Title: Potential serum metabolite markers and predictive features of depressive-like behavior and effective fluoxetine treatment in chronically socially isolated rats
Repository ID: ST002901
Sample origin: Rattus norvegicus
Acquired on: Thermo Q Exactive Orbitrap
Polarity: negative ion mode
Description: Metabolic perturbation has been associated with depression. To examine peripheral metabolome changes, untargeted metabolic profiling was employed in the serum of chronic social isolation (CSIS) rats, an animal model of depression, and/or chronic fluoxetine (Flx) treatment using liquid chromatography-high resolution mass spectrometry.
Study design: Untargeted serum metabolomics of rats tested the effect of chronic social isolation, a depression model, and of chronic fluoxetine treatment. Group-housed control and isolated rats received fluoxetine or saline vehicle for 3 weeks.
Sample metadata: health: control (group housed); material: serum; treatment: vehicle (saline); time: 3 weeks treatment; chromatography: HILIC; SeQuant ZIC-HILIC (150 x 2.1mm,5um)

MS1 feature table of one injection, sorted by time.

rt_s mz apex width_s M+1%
169 303.018 1.7e4 30 -
169 275.114 1.5e4 26 -
169 297.153 1.4e4 16 -
169 248.114 1.4e4 20 -
169 80.966 1.3e4 30 -
173 680.402 3.8e5 10 -
173 347.117 2.9e5 16 14
173 708.433 2.9e5 13 44
173 253.093 1.7e5 13 -
173 247.028 1.6e5 16 -
173 825.374 1.4e5 13 -
173 853.406 1.1e5 13 -
173 549.343 1.0e5 13 -
173 244.046 9.0e4 19 -
173 255.992 5.8e4 13 -
173 494.258 5.1e4 19 -
173 352.122 5.1e4 16 -
173 157.873 4.1e4 43 -
173 292.122 4.0e4 16 -
173 531.157 3.8e4 16 -
173 99.927 3.8e4 46 -
173 196.023 2.9e4 16 -
173 128.028 2.7e4 23 -
173 166.016 2.5e4 91 -
173 146.062 2.4e4 23 -
173 172.041 2.3e4 36 -
173 82.030 1.8e4 69 -
173 118.006 1.4e4 46 -
176 163.041 5.3e5 13 9
176 134.039 4.6e5 16 9
176 133.031 3.3e5 19 8
176 456.060 2.3e5 13 -
176 178.028 2.2e5 19 -
176 593.344 1.7e5 16 -
176 208.066 1.5e5 16 -
176 155.875 8.5e4 43 -
176 523.327 8.2e4 16 -
176 134.866 8.1e4 42 -
176 108.047 7.2e4 19 -
176 426.050 7.1e4 13 -
